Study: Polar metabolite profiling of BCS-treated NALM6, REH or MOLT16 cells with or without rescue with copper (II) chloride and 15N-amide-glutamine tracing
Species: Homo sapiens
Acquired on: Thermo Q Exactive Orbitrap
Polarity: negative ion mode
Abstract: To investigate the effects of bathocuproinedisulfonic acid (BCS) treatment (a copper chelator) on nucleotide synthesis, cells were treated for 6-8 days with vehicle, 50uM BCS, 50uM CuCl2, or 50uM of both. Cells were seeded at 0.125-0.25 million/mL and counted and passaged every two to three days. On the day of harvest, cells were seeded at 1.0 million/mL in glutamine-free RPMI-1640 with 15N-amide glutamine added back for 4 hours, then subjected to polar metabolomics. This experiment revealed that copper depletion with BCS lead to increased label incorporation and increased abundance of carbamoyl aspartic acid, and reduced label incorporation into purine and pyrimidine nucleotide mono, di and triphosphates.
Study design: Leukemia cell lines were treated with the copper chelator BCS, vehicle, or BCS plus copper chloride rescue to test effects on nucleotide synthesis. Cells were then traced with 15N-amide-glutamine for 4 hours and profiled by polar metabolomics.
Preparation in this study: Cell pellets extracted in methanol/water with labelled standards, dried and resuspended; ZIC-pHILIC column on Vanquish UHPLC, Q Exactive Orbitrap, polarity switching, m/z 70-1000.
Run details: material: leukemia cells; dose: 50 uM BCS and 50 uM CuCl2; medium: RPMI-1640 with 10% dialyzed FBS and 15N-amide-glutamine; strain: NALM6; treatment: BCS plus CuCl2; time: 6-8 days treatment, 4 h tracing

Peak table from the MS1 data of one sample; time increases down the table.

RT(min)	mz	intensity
7.98	406.044	1.6e6
7.98	362.054	1.3e6
7.98	307.048	1.2e6
7.98	390.037	1.0e6
7.98	403.061	9.2e5
7.98	382.966	8.5e5
7.98	433.080	8.0e5
7.98	304.037	6.7e5
7.98	461.075	6.7e5
7.98	505.065	6.6e5
7.98	320.043	6.1e5
7.98	259.046	6.0e5
7.98	382.064	5.9e5
7.98	276.041	5.6e5
7.98	229.978	5.6e5
7.98	389.054	5.2e5
7.98	249.043	5.0e5
7.98	243.052	4.9e5
7.98	233.048	4.9e5
7.98	380.053	4.6e5
7.98	293.052	4.5e5
7.98	346.079	4.2e5
7.98	408.047	4.1e5
7.98	305.052	4.0e5
7.98	403.032	3.7e5
7.98	398.058	3.5e5
7.98	334.059	3.4e5
7.98	303.037	3.3e5
7.98	234.063	3.0e5
7.98	325.998	2.9e5
7.98	350.054	2.9e5
7.98	409.026	2.8e5
7.98	185.988	2.7e5
7.98	283.265	2.6e5
7.98	347.044	2.5e5
7.98	364.069	2.4e5
7.98	449.076	2.3e5
7.98	458.903	1.9e5
7.98	251.998	1.9e5
7.98	286.920	1.8e5
7.98	245.031	1.8e5
7.98	578.931	1.7e5
8.03	129.032	2.3e5
8.06	80.965	1.2e6
8.06	112.990	4.0e5
8.08	381.049	2.4e6
8.08	362.042	1.9e6
8.08	378.049	1.7e6
8.08	362.054	1.3e6
8.08	335.018	1.1e6
8.08	433.080	9.2e5
8.08	477.070	8.5e5
8.08	391.033	7.1e5
8.08	323.062	6.7e5
8.08	403.061	6.5e5
8.08	586.993	6.2e5
8.08	380.065	5.6e5
8.08	390.049	5.3e5
8.08	377.053	4.9e5
8.08	376.051	4.9e5
8.08	276.041	4.8e5
8.08	346.078	4.1e5
8.08	255.234	4.1e5
8.08	361.058	3.9e5
8.08	409.044	3.8e5
8.08	381.079	3.3e5
8.08	331.048	3.0e5
8.08	382.064	2.8e5
8.08	403.555	2.7e5
8.08	293.052	2.5e5
8.08	305.052	2.5e5
8.08	243.051	2.3e5
8.08	336.075	2.3e5
8.08	259.046	2.3e5
8.08	379.033	2.3e5
8.08	333.019	2.2e5
8.08	495.081	2.2e5
8.08	393.050	2.1e5
8.08	432.084	2.1e5
8.08	398.058	2.0e5
8.08	476.072	2.0e5
8.08	408.060	1.9e5
8.08	320.063	1.9e5
8.08	293.176	1.9e5
8.08	351.038	1.8e5
8.08	283.265	1.8e5
8.08	379.068	1.7e5
8.08	257.031	1.7e5
8.08	277.037	2.4e6
8.08	181.993	2.1e6
8.08	133.016	2.0e6
8.08	101.025	2.0e6
8.08	364.991	1.8e6
8.08	110.993	1.7e6
8.08	206.032	1.5e6
8.08	111.010	1.3e6
8.08	167.006	9.9e5
8.08	790.938	9.8e5
8.08	88.988	9.5e5
8.08	145.016	9.2e5
8.08	115.005	8.2e5
8.08	124.000	7.5e5
8.08	162.042	7.3e5
8.08	138.003	6.8e5
8.08	109.042	6.5e5
8.08	274.001	6.4e5
8.08	260.993	5.3e5
8.08	172.027	4.8e5
8.08	193.009	4.8e5
8.08	426.938	4.5e5
8.08	118.016	4.1e5
8.08	275.014	3.9e5
8.08	213.983	3.7e5
8.08	106.997	3.7e5
8.08	172.959	3.6e5
8.08	380.986	3.5e5
8.08	83.025	3.4e5
8.08	218.031	3.4e5
8.08	151.998	3.3e5
8.08	98.025	3.2e5
8.08	106.042	3.0e5
8.08	233.031	3.0e5
8.08	205.988	2.9e5
8.08	168.985	2.3e5
8.08	159.031	2.3e5
8.08	123.058	2.3e5
8.08	165.021	2.1e5
8.08	177.042	2.1e5
8.08	81.046	2.1e5
8.08	242.982	2.1e5
8.08	151.982	1.9e5
8.08	394.757	1.8e5
8.08	166.016	1.7e5
8.11	122.993	1.4e6
8.11	275.980	1.0e6
8.11	273.977	9.8e5
8.11	303.975	6.6e5
8.11	232.974	4.8e5
8.11	228.013	4.8e5
8.11	261.981	3.8e5
8.11	233.982	2.2e5
8.11	82.030	1.9e5
8.11	115.042	1.7e5
8.13	291.054	2.8e6
8.13	365.993	1.6e6
8.13	369.014	1.2e6
8.13	305.033	8.8e5
8.13	290.057	7.0e5
8.13	375.038	7.0e5
8.13	382.966	5.4e5
8.13	353.054	4.9e5
8.13	365.054	4.7e5
8.13	247.064	4.4e5
8.13	333.028	3.5e5
8.13	266.999	3.4e5
8.13	446.991	3.4e5
8.13	402.992	3.2e5
8.13	231.032	2.7e5
8.13	275.022	2.7e5
8.13	332.044	2.7e5
8.13	166.055	2.0e5
8.13	113.026	1.8e5
8.16	173.010	2.5e6
8.16	373.070	9.3e5
8.16	136.042	3.7e5
8.16	127.005	3.1e5
8.16	168.014	2.9e5
8.16	153.032	2.8e5
8.16	143.109	2.2e5
8.16	156.014	2.1e5
8.18	367.069	7.3e5
8.18	335.027	3.7e5
8.18	372.073	2.8e5
8.18	393.079	2.3e5
8.18	147.031	2.5e6
8.18	80.965	1.3e6
8.18	99.009	1.2e6
8.18	89.025	8.6e5
8.18	71.014	6.5e5
8.18	117.021	5.3e5
8.18	85.030	4.5e5
8.18	110.026	4.2e5
8.18	74.025	3.0e5
8.18	83.014	2.7e5
8.18	91.022	2.2e5
8.21	355.052	1.5e6
8.21	350.976	8.7e5
8.21	209.031	6.2e5
8.21	189.005	2.8e5
8.21	118.053	2.5e5
8.21	174.014	1.8e5
8.23	263.058	3.0e6
8.23	291.053	2.9e6
8.23	365.993	2.5e6
8.23	369.014	2.4e6
8.23	229.987	1.6e6
8.23	339.074	1.5e6
8.23	277.038	1.5e6
8.23	364.991	1.4e6
8.23	309.053	1.4e6
